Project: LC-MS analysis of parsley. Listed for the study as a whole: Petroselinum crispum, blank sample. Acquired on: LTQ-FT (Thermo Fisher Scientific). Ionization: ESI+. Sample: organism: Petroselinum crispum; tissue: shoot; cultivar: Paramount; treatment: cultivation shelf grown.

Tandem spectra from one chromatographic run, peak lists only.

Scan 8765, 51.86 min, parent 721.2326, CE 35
mz	int
559.329	8
433.161	42
271.083	100

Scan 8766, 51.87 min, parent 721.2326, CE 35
mz	int
560.328	4
559.271	13
434.206	9
433.101	46
272.126	16
271.063	100

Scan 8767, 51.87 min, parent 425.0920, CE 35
mz	int
407.105	100
406.238	23
389.056	46
388.401	11
371.020	6
320.998	4
302.938	17
302.307	4
273.040	4
261.097	3
248.936	23
242.906	3
230.872	25
145.004	3
126.973	7

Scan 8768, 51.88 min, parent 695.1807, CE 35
mz	int
609.287	7
563.155	41
519.156	4
477.104	5
315.121	100
299.100	7
271.063	4

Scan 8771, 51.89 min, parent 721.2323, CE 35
mz	int
560.259	9
559.207	13
434.253	14
433.122	53
272.089	24
271.069	100

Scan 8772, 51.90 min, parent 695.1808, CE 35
mz	int
609.104	8
563.232	39
519.161	4
477.116	6
315.111	100
299.149	6

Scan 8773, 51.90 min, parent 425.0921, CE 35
mz	int
407.146	100
388.981	59
370.845	5
320.796	7
302.943	21
273.084	5
260.895	7
248.905	26
248.118	4
231.060	30
212.985	4
126.994	5

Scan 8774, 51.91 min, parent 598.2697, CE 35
mz	int
434.317	5
424.879	100
424.266	26
407.051	66
406.255	13
389.129	34
371.074	6
320.821	5
302.900	9
260.801	5
248.922	23
248.253	4
231.110	19

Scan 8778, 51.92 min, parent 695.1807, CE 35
mz	int
609.248	6
563.213	40
519.125	4
477.145	5
315.107	100
299.081	7

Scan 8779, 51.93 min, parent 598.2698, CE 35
mz	int
580.303	4
434.303	7
424.966	100
424.274	28
407.026	60
406.381	22
388.980	43
370.978	5
320.946	5
302.900	10
261.013	4
249.017	21
230.902	24
213.020	3

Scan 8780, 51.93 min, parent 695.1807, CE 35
mz	int
609.086	8
564.199	11
563.140	38
519.197	3
477.132	4
316.216	19
315.150	100
299.093	6

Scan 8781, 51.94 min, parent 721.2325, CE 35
mz	int
704.274	4
560.299	18
559.261	4
434.127	55
433.128	31
272.075	73
271.095	100

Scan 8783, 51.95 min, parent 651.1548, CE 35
mz	int
565.184	4
519.143	61
433.173	5
271.108	100

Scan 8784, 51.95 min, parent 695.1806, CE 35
mz	int
609.133	8
564.258	12
563.151	40
519.159	4
477.119	5
316.140	19
315.144	100
300.220	4
299.091	6

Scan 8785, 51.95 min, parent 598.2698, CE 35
mz	int
580.420	4
434.329	6
424.869	100
424.219	19
407.057	57
406.304	13
389.194	36
371.016	3
320.919	5
302.880	11
273.159	3
248.822	24
230.973	20
212.990	3

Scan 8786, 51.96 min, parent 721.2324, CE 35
mz	int
704.310	4
561.289	6
560.310	18
559.485	7
558.434	4
435.197	10
434.174	54
433.065	27
301.212	4
273.137	9
272.110	64
271.106	100

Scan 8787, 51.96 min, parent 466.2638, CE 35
mz	int
448.286	12
447.356	9
421.191	8
334.027	4
317.116	25
299.124	7
294.966	41
290.202	7
287.108	100
281.263	7
277.157	3
271.964	6
269.092	19
263.175	6
258.914	22
258.110	3
257.089	12
251.111	18
240.940	5
239.220	6
233.204	17
221.212	6
218.154	4
215.139	5
203.111	5
197.201	5
194.961	3
193.124	4
179.154	7
177.117	4
175.011	4
172.978	18
161.206	6
155.171	6
147.072	4
137.066	9

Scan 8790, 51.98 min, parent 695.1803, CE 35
mz	int
609.099	8
564.254	10
563.138	39
519.173	3
477.092	5
316.174	18
315.136	100
299.112	8

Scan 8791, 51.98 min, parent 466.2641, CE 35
mz	int
449.080	7
448.152	10
334.111	5
317.191	21
299.249	6
294.964	35
294.304	4
290.078	6
287.227	100
281.156	9
277.148	3
272.119	3
269.148	25
263.155	4
259.196	7
257.149	19
251.157	27
240.962	5
239.115	6
233.199	15
221.089	8
218.159	5
215.116	6
205.079	5
203.153	4
197.101	5
179.126	9
175.121	5
173.065	24
164.973	4
161.064	7
155.153	7
150.072	4
137.122	10

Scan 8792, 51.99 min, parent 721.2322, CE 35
mz	int
704.278	4
560.302	20
559.261	3
434.117	54
433.112	34
301.090	4
272.064	73
271.064	100

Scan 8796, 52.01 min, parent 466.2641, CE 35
mz	int
449.015	5
448.336	10
447.344	6
421.331	5
334.115	3
317.201	26
299.171	4
295.007	24
290.184	3
287.178	100
281.177	6
269.147	23
263.133	4
258.811	20
258.109	5
257.104	14
251.157	23
240.987	6
239.130	5
233.113	15
221.135	7
215.090	7
203.032	5
196.998	6
195.060	3
191.098	4
179.050	9
174.920	5
173.101	22
161.099	3
155.027	7
150.094	4
149.062	3
147.088	4
145.043	4
137.122	8

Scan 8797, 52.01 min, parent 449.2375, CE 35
mz	int
439.684	10
431.263	100
430.193	39
421.176	7
419.350	11
413.015	22
408.266	7
403.408	8
401.193	7
395.333	18
383.114	11
382.467	13
377.090	9
371.194	8
363.224	6
347.221	14
327.270	8
319.119	69
318.123	15
317.140	11
305.193	8
301.046	21
299.095	8
287.165	94
283.001	14
277.083	9
275.751	15
270.993	8
269.209	12
259.132	15
258.012	8
257.167	9
255.037	7
217.052	44
173.084	6
159.129	7

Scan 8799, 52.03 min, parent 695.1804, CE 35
mz	int
611.134	3
610.227	10
609.583	4
565.250	13
564.209	59
563.348	18
520.178	6
478.195	6
477.311	4
317.215	12
316.165	100
315.156	91
301.163	3
300.149	8
299.154	7

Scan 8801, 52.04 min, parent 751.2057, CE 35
mz	int
519.159	100
503.294	12
433.217	4
271.077	100

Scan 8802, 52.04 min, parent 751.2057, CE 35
mz	int
520.119	91
519.136	93
504.347	8
503.165	13
433.194	4
313.299	4
272.121	46
271.085	100

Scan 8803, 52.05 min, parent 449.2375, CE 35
mz	int
439.985	10
433.273	7
431.225	100
430.306	41
419.093	14
414.313	5
413.142	18
405.196	5
403.226	6
402.196	5
395.280	18
385.169	5
377.308	9
371.425	5
365.330	8
347.254	12
319.083	60
318.053	7
317.318	10
316.282	6
311.231	5
301.029	13
287.198	76
276.971	5
276.163	8
271.125	8
269.173	5
259.053	6
257.981	9
257.056	11
253.080	7
251.192	5
245.188	5
233.141	5
217.085	35
172.882	8

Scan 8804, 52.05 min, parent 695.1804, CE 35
mz	int
678.122	4
611.212	4
610.173	10
609.508	4
565.197	18
564.194	60
563.163	16
520.236	5
478.151	5
317.202	19
316.135	100
315.153	92
301.166	4
300.107	8
299.158	7

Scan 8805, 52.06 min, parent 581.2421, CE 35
mz	int
572.946	6
563.728	33
563.071	47
562.218	28
553.043	18
549.782	8
545.864	6
544.795	14
543.479	8
537.242	100
536.092	11
535.291	9
527.113	8
519.164	15
516.230	8
515.055	6
508.338	7
503.396	6
490.714	7
463.238	10
460.377	9
459.446	18
449.104	39
434.883	8
433.258	13
432.323	8
414.479	9
410.502	5
395.268	6
389.323	7
368.943	12
331.128	6
329.121	13
287.159	8
286.271	16
285.245	14

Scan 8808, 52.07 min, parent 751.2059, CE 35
mz	int
559.499	3
520.196	50
519.143	100
504.256	7
503.308	12
433.204	4
272.157	30
271.081	98

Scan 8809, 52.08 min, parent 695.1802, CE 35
mz	int
678.220	4
611.194	3
610.156	12
565.251	15
564.180	57
563.392	20
520.250	6
478.236	6
317.164	16
316.170	100
315.133	97
300.110	9
299.139	9
